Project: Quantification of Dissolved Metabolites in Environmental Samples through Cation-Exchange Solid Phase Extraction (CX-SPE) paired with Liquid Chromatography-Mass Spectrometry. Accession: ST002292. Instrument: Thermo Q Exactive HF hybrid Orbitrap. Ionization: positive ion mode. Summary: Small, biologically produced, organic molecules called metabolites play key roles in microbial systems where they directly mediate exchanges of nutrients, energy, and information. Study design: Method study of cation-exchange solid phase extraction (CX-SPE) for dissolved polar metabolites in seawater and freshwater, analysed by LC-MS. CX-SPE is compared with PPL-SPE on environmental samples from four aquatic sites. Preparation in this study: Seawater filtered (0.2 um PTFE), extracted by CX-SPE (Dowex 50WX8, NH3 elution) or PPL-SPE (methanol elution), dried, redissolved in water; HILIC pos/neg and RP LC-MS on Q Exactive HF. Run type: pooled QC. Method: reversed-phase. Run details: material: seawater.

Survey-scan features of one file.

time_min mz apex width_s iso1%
13.06 414.270 8.5e4 3 -
13.06 184.038 8.0e4 302 -
13.06 111.538 6.4e4 3 -
13.06 102.092 1.4e5 5 -
13.07 413.266 1.8e5 3 -
13.07 436.343 1.7e5 3 26
13.07 143.562 7.0e4 8 -
13.07 158.986 6.7e4 164 -
13.08 192.062 1.7e5 406 -
13.09 392.238 2.6e5 3 32
13.10 95.050 1.2e5 8 -
13.10 124.042 8.5e4 7 -
13.10 247.013 6.8e4 195 -
13.11 628.195 3.7e5 3 46
13.11 181.014 1.2e5 4 -
13.12 102.027 9.5e4 5 -
13.14 555.128 7.1e4 4 37
13.17 181.014 1.2e5 2 -
13.17 95.050 1.1e5 2 -
13.18 423.308 2.1e5 3 23
13.18 352.358 9.3e4 4 31
13.19 111.541 1.9e5 105 -
13.19 492.426 8.5e4 3 39
13.20 91.030 1.8e5 18 -
13.21 102.028 7.8e4 2 -
13.24 130.522 7.6e4 182 -
13.24 124.041 8.2e4 9 -
13.25 94.546 1.3e5 23 -
13.25 122.556 5.6e4 2 -
13.26 181.014 1.3e5 7 -
13.27 448.400 7.6e4 3 -
13.28 136.076 7.1e4 355 -
13.30 102.027 8.9e4 17 -
13.31 223.033 5.7e4 19 -
13.33 91.030 1.5e5 3 -
13.33 124.041 8.2e4 10 -
13.33 122.556 6.3e4 3 -
13.34 225.030 2.4e5 448 -
13.35 102.092 1.3e5 6 -
13.37 91.030 1.7e5 7 -
13.38 181.015 1.1e5 4 -
13.38 95.050 1.0e5 22 -
13.39 101.980 5.6e4 14 -
13.41 188.564 1.7e5 11 -
13.44 123.046 4.0e5 383 -
13.45 102.041 1.0e5 31 -
13.45 122.556 7.5e4 32 -
13.46 122.538 6.9e4 14 -
13.47 181.015 1.3e5 6 -
13.47 124.041 6.8e4 3 -
13.48 419.316 6.3e4 9 -
13.49 91.030 1.8e5 6 -
13.49 102.092 1.2e5 10 -
13.49 132.035 6.1e4 36 -
13.56 102.092 1.2e5 6 -
13.57 111.522 6.5e4 4 -
13.59 188.564 1.6e5 8 -
13.60 91.030 1.7e5 6 -
13.61 463.426 5.6e4 3 -
13.62 124.041 7.0e4 13 -
13.62 129.555 6.7e4 7 -
13.64 702.214 2.3e5 3 56
13.64 181.015 1.3e5 12 -
13.65 102.028 9.7e4 20 -
13.67 91.030 1.6e5 3 -
13.69 122.539 7.1e4 19 -
13.71 368.154 1.3e5 4 19
13.73 94.546 1.2e5 9 -
13.73 91.030 1.5e5 1 -
13.75 91.030 1.8e5 2 -
13.78 102.092 1.3e5 33 -
13.79 91.030 1.5e5 2 -
13.79 188.564 1.6e5 41 -
13.79 102.028 1.0e5 3 -
13.83 111.522 5.6e4 8 -
13.83 124.041 6.8e4 12 -
13.84 553.390 1.6e5 2 21
13.84 576.466 9.7e4 3 33
13.85 102.028 8.5e4 13 -
13.85 122.539 5.8e4 17 -
13.87 181.014 1.4e5 14 -
13.91 102.041 1.1e5 5 -
13.91 124.042 5.7e4 5 -
13.91 388.394 5.7e4 5 -
13.93 91.030 1.7e5 5 -
13.95 368.389 1.3e5 3 31
13.95 91.030 1.6e5 3 -
13.96 95.050 8.8e4 85 -
13.96 124.041 6.1e4 15 -
14.00 670.468 8.1e4 3 51
14.02 509.505 6.2e4 3 48
14.04 91.030 1.7e5 4 -
14.10 776.233 1.8e5 2 67
14.10 112.018 2.6e5 219 -
14.11 111.522 6.8e4 8 -
14.11 537.536 6.3e4 15 -
14.12 484.473 1.6e5 5 36
14.13 564.430 1.0e5 3 47
14.16 91.030 1.6e5 5 -
14.21 216.096 8.4e4 15 -
